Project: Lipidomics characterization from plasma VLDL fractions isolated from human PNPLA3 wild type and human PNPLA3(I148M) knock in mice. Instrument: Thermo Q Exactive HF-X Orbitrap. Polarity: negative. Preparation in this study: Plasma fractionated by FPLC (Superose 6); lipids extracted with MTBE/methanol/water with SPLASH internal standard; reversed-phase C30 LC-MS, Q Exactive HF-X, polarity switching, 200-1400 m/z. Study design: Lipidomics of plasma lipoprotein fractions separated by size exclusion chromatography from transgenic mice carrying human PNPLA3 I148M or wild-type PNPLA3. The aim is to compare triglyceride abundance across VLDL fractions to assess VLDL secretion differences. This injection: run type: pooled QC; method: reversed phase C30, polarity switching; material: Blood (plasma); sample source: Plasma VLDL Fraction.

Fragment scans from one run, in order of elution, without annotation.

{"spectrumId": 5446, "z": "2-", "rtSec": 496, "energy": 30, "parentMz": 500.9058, "MZ": [72.3481,88.8884,91.3216,92.0004,92.3074,96.1858,124.5152,130.4017,152.3857,210.7843,210.7970,288.5535,302.5924,531.7065,728.5480,757.6841,886.2391], "i": [13,12,12,14,15,16,13,13,12,70,100,15,26,14,14,15,14]}

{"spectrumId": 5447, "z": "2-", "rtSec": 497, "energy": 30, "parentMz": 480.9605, "MZ": [70.0015,74.8825,91.6914,93.4355,112.6430,144.2966,148.0253,150.8246,214.5235,214.5354,217.2186,299.4330,302.6046,304.9111,451.4519,538.6730,547.4424,600.8691,647.3474,767.5673,827.4082], "i": [25,24,22,24,25,23,24,23,44,100,23,25,36,25,35,25,25,24,27,25,27]}

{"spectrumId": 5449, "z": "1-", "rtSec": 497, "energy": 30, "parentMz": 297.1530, "MZ": [50.0257,61.9763,122.0455,149.8269,171.9622,242.8334,280.8500,297.1529], "i": [2,2,2,2,2,3,2,100]}

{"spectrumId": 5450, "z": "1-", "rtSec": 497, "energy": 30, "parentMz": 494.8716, "MZ": [52.0771,92.9015,172.9192,216.9054,312.2628,337.1100,465.4655], "i": [70,69,85,84,93,74,100]}

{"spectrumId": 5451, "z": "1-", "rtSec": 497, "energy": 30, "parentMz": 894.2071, "MZ": [113.0612,119.0096,200.2478,207.0775,335.2307,412.2857,437.3337,472.5519,515.4818,699.7180,715.2395], "i": [66,56,54,60,57,58,59,58,66,100,63]}

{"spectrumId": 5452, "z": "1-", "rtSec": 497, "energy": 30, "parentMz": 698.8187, "MZ": [55.0435,100.9323,115.9195,138.1297,158.9746,162.0255,179.8072,186.1975,361.3536,392.3871,446.3973], "i": [46,85,100,49,94,57,52,49,54,48,60]}

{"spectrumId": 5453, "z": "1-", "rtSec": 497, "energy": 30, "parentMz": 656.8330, "MZ": [100.9326,115.9198,162.0170,162.0253,164.1461,183.1870], "i": [100,74,42,55,50,53]}

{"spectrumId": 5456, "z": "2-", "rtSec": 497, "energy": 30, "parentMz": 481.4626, "MZ": [71.7731,76.8482,77.2538,89.0292,95.4693,113.1504,113.6126,125.6397,136.7499,168.5061,190.4676,222.5930,302.5876,302.6080,366.8918,451.4510,466.2639,481.4631,651.4591,656.7357,700.1813], "i": [11,11,12,14,12,13,12,12,13,14,12,13,27,44,13,21,14,100,16,14,16]}

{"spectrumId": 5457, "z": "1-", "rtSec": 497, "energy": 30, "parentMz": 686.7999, "MZ": [68.0142,80.0020,96.9698,115.9198,158.9748,261.0453,342.6765,348.0768,676.4268], "i": [41,41,45,100,59,40,47,48,52]}

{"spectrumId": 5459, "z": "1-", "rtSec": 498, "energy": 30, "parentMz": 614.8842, "MZ": [90.0826,106.9958,113.9253,115.9196,148.1287,375.2336,380.9395], "i": [69,79,77,100,74,73,68]}

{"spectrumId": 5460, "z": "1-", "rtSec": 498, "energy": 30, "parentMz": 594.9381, "MZ": [72.9232,89.0758,143.8382,162.0239,171.1759,187.0572,244.2052,310.9126,325.8472,353.2719,388.0544], "i": [71,74,68,100,70,77,67,66,66,85,67]}

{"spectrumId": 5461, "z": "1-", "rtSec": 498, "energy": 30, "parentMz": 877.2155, "MZ": [68.9508,91.0210,97.0206,103.9141,162.0316,192.9365,223.0280,637.9402,699.9502,714.4336,793.3950,820.5647,872.1774], "i": [33,97,37,39,49,34,100,37,60,38,46,46,39]}

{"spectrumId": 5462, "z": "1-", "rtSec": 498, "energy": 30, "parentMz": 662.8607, "MZ": [55.9461,106.9000,221.1683,236.8683,381.9514,573.1694,637.0305], "i": [80,81,81,100,78,89,82]}

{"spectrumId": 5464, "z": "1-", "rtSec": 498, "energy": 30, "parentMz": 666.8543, "MZ": [53.0710,56.0666,61.0529,100.9325,115.9196,119.9704,121.0208,136.9586,158.9747,310.3543,335.4025,367.3979,610.6016], "i": [17,19,16,81,100,18,17,19,84,20,18,17,18]}

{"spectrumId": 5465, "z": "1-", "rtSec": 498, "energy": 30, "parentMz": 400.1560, "MZ": [102.8968,111.9955,122.9465,396.0721], "i": [100,79,81,95]}

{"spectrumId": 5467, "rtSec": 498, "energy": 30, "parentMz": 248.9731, "MZ": [248.9424,248.9731,249.0031], "i": [1,100,1]}

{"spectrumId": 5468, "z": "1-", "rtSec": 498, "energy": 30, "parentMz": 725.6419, "MZ": [85.1104,195.1145,239.1402,304.3124,342.0219,400.9225,513.7538,547.2029,561.7851,708.4604], "i": [78,78,96,84,94,93,88,98,100,88]}

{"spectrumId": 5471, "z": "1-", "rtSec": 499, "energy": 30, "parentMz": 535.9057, "MZ": [61.9872,67.9864,155.0063,166.1059,179.0391,226.7746,270.2588], "i": [100,14,14,12,16,15,18]}

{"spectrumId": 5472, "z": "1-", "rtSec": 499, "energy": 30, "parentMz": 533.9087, "MZ": [61.9873,76.8834,78.8769,81.0263,81.8967,126.1617,205.7721,238.8117,265.1594,293.2154,370.0022,389.4280,509.0154], "i": [100,22,21,21,26,22,23,25,22,22,30,31,23]}

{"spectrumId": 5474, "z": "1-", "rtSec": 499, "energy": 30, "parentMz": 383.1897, "MZ": [59.0128,63.8899,99.9247,100.9324,115.9195,116.9274,154.9589,162.0821,217.9863,277.2697,281.1986,339.1991,344.0295,371.1886,383.1894], "i": [17,11,30,14,16,74,12,12,13,14,12,15,12,17,100]}

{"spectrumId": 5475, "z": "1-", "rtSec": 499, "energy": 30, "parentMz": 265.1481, "MZ": [57.8993,66.0139,96.9590,133.0895,139.0466,146.8292,162.0769,265.1480], "i": [5,5,12,5,5,5,5,100]}

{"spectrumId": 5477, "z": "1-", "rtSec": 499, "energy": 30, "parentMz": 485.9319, "MZ": [51.8942,53.0612,59.8992,61.9873,61.9887,69.0481,172.2231,250.2920,439.8181,462.3716], "i": [13,16,17,100,19,14,15,17,19,19]}

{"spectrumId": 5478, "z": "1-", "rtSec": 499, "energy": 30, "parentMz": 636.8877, "MZ": [80.1131,100.9324,115.9199,235.0516,331.3419,357.2607,395.2890,494.8430,514.8479,555.1970], "i": [55,100,90,64,83,73,67,66,59,59]}

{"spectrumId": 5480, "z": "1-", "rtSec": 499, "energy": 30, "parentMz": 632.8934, "MZ": [59.0815,100.9326,115.9196,158.9745,179.9394,214.1997,235.0766,482.5113,578.1101], "i": [24,43,68,31,21,100,23,28,25]}

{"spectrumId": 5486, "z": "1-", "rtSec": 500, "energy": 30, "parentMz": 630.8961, "MZ": [115.9196,154.1050,154.1261,158.9748,322.1013,332.9594,348.8625,434.2517,499.9094,547.2784,564.6048], "i": [86,55,53,100,58,57,63,67,66,56,61]}

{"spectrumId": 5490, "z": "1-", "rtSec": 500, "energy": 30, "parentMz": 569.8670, "MZ": [61.9872,93.1176,124.0013,154.8761,195.9082,349.4146,359.1982,382.8090,456.1400], "i": [100,31,30,36,34,38,36,37,34]}

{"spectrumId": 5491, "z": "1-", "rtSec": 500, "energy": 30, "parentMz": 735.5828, "MZ": [57.0587,73.9900,108.0730,120.9763,179.0304,260.8717,347.7733,365.1177,440.9538], "i": [81,75,77,81,79,94,100,88,93]}

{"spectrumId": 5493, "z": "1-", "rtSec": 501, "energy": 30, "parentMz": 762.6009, "MZ": [61.9872,84.0144,149.8261,168.8208,365.6655,458.7082,461.8654,462.3722,556.9301,579.2824], "i": [100,6,6,6,6,6,6,6,6,6]}

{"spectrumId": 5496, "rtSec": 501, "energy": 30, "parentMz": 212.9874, "MZ": [71.9251,73.0049,112.9844,118.9231,128.0092,162.1557,168.9887], "i": [3,4,14,27,100,4,39]}

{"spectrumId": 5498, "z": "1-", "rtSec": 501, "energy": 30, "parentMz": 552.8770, "MZ": [53.2024,54.8149,76.6839,80.1685,97.2009,124.4739,151.1713,175.8004,186.5239,221.8760,302.5973], "i": [17,15,14,15,15,13,16,17,17,16,100]}

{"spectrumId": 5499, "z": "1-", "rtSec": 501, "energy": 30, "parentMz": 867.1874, "MZ": [146.8518,155.0121,167.8958,205.0064,239.0083,300.9384,381.1486,401.0507,465.8257,508.0759,785.4788], "i": [76,89,76,100,84,81,95,89,93,99,85]}

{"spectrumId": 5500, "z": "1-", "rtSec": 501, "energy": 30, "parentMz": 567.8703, "MZ": [60.0540,61.9872,93.0786,111.9594,162.1133,272.9148], "i": [21,100,22,23,23,24]}

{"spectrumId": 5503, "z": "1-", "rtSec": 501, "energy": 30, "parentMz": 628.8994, "MZ": [58.0057,60.0902,113.0678,115.9191,174.2141,281.7012,377.0812,468.9980,521.9806], "i": [78,79,75,80,79,82,86,79,100]}

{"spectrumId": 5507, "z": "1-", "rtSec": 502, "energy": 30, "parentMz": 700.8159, "MZ": [64.8993,73.0157,83.9025,83.9234,93.0765,100.9325,112.9131,115.9195,132.9222,158.9745,197.1400,264.1218,331.0722,550.1064], "i": [31,34,34,40,38,87,35,100,35,53,43,38,35,37]}

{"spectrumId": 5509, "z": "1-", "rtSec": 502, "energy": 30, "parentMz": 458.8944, "MZ": [52.9244,78.9338,153.9899,220.1841,230.0194,311.3668,379.7188,436.0909], "i": [83,83,84,86,94,80,100,89]}

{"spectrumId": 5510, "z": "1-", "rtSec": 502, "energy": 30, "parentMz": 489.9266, "MZ": [61.9872,174.0710,211.1472,211.1592,217.9784,221.2392,285.9663,333.8848], "i": [17,10,21,100,13,10,12,12]}

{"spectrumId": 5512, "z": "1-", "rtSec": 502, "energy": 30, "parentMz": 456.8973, "MZ": [82.9951,126.8545,294.0174,341.2394,394.1623], "i": [79,88,79,100,84]}

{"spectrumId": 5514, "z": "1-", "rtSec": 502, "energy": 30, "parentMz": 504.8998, "MZ": [76.0975,97.1362,145.9112,211.1906,211.2028,318.3906], "i": [11,11,11,100,32,11]}

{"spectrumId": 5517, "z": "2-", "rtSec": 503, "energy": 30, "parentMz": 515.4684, "MZ": [76.2275,95.8441,110.8683,118.4133,138.9306,171.0243,214.5285,247.7218,302.5970,330.2778,465.1723,466.0674,513.3770,535.6117,813.4418], "i": [23,25,23,23,23,27,100,25,42,28,31,26,24,26,29]}

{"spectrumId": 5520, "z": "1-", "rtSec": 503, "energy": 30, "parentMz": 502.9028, "MZ": [64.2844,90.1863,95.0291,97.5529,105.2083,120.8114,128.1038,144.2739,160.2277,175.9935,210.5547,210.5671,286.6589,302.6022,412.6301,484.6273], "i": [9,8,9,9,10,9,9,11,10,11,48,100,10,38,11,10]}

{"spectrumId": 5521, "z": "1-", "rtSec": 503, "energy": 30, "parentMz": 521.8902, "MZ": [56.9532,61.9872,88.1258,97.9414,117.8797,120.9183,162.1289,269.0051,321.0480,480.3083,490.2316,508.7343], "i": [11,100,12,11,12,13,13,13,12,16,13,14]}

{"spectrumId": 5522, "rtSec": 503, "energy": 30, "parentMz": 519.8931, "MZ": [61.9873,104.9355,116.8538,124.1586,256.1093,394.6671,435.1177,511.4875], "i": [100,24,24,27,27,31,29,33]}

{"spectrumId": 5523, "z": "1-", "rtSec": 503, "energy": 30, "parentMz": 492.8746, "MZ": [63.0920,104.8662,107.9765,135.0219,148.1688,173.8698,205.9532,281.1690,316.8670,473.8813], "i": [68,76,72,98,81,78,100,72,76,68]}

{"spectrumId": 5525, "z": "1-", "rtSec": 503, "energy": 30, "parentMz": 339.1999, "MZ": [138.1025,212.7951,212.8077,221.9475,226.8863,229.2101,339.1997], "i": [3,7,20,3,3,3,100]}

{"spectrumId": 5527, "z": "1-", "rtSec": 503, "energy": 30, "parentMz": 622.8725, "MZ": [66.0521,80.9565,100.9322,162.1432,185.7913,196.1132,472.0380,521.4318,562.2893], "i": [90,71,100,79,72,79,80,99,89]}

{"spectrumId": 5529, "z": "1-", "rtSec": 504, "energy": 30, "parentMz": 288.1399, "MZ": [84.0561,100.9328,126.0070,202.0294,210.1082,210.8789,245.0847], "i": [9,9,8,11,7,100,83]}

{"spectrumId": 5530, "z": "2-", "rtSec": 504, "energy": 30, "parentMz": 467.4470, "MZ": [91.6108,91.8179,117.5312,119.2821,138.3730,140.4565,141.4952,145.0918,194.2819,214.5335,302.6006,423.4195,437.4365,467.4464], "i": [8,9,9,7,7,9,9,8,9,44,19,24,15,100]}

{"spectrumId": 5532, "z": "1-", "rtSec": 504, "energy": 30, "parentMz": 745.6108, "MZ": [100.9842,120.9050,162.1586,164.9933,225.9615,299.2129,365.1915,412.6822,415.1181,734.5244], "i": [83,96,98,86,92,99,89,95,100,98]}

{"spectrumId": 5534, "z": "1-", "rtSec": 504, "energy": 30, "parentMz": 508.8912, "MZ": [79.0235,91.0208,195.1583,256.2648,313.7932,381.4542], "i": [80,100,83,76,82,100]}

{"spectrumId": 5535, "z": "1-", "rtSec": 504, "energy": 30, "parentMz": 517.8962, "MZ": [61.9872,74.8925,84.0378,162.1553,169.9549,177.1212], "i": [100,45,37,40,40,36]}

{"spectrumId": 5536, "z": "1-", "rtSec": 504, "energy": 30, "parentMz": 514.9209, "MZ": [57.9419,132.9077,162.1505,226.0610,266.3264,284.7613,289.2188,406.2320], "i": [82,92,95,100,99,79,81,84]}

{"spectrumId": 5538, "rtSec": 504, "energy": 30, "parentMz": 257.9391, "MZ": [99.9009,128.0091,139.0887,239.1619,257.9389], "i": [2,5,2,3,100]}

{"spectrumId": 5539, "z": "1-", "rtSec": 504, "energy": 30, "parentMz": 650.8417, "MZ": [71.0582,79.0651,89.0119,100.9326,115.9197,132.9098,158.9746,317.2559,419.6601,476.2336,510.4933,626.0433], "i": [23,27,28,77,100,20,65,23,27,23,24,26]}

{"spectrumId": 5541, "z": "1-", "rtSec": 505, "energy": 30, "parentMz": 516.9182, "MZ": [61.8936,77.0861,125.1538,162.1618,165.0888,210.2681,215.1965,218.7587,281.9198], "i": [6,6,6,8,7,100,6,6,6]}

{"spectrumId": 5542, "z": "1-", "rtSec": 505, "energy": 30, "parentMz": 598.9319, "MZ": [57.0447,65.0612,123.1333,158.9744,210.2688,288.0920,410.1368,537.9169,583.6420], "i": [11,10,11,13,100,12,12,15,13]}

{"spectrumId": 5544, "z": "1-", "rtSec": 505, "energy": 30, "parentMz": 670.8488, "MZ": [84.9908,89.9436,100.9324,158.9745,323.9915,345.0973,389.1441,422.0735,584.7603], "i": [41,42,86,100,53,44,44,48,53]}

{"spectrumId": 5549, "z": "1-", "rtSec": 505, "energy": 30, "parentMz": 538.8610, "MZ": [50.0260,70.0515,85.0162,143.0631,225.0885,254.1944,302.2759,374.6680,399.0031,402.7036,414.8546,470.8261,474.1526], "i": [97,80,86,94,100,99,94,83,89,88,97,99,93]}

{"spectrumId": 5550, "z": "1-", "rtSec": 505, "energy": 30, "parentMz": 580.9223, "MZ": [78.0716,203.9962,217.9682,248.0929,285.8579,307.0927,309.9374,329.7248,384.2495,450.3097,460.6733], "i": [69,70,72,77,76,79,99,76,100,90,81]}

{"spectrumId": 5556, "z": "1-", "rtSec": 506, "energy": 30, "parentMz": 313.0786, "MZ": [57.9557,91.0210,116.9841,213.0493,213.0618,280.1358,307.1529], "i": [5,100,6,13,29,6,6]}

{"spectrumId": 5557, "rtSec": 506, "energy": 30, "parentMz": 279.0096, "MZ": [56.9782,71.8800,99.9050,103.1324,117.1275,128.0091,153.0554,232.9241], "i": [6,5,6,7,6,100,8,7]}

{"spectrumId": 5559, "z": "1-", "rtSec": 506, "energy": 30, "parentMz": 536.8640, "MZ": [61.9871,63.0847,88.0023,88.9171,251.3035,441.8867], "i": [100,96,83,79,84,84]}

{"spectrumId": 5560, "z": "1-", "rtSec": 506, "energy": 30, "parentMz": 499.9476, "MZ": [50.9651,61.9872,85.0090,93.1248,101.1186,107.0085,116.9026,124.1079,126.1602,237.8124,355.7589,360.2775,373.1434,406.1177,428.0335,430.8518], "i": [33,100,29,28,30,31,29,33,36,36,36,38,32,35,37,33]}

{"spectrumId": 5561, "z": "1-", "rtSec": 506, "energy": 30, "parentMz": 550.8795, "MZ": [103.9631,211.1684,211.1813,274.9734,286.8842,315.1160,323.8228,387.7394], "i": [18,100,89,18,19,17,23,17]}
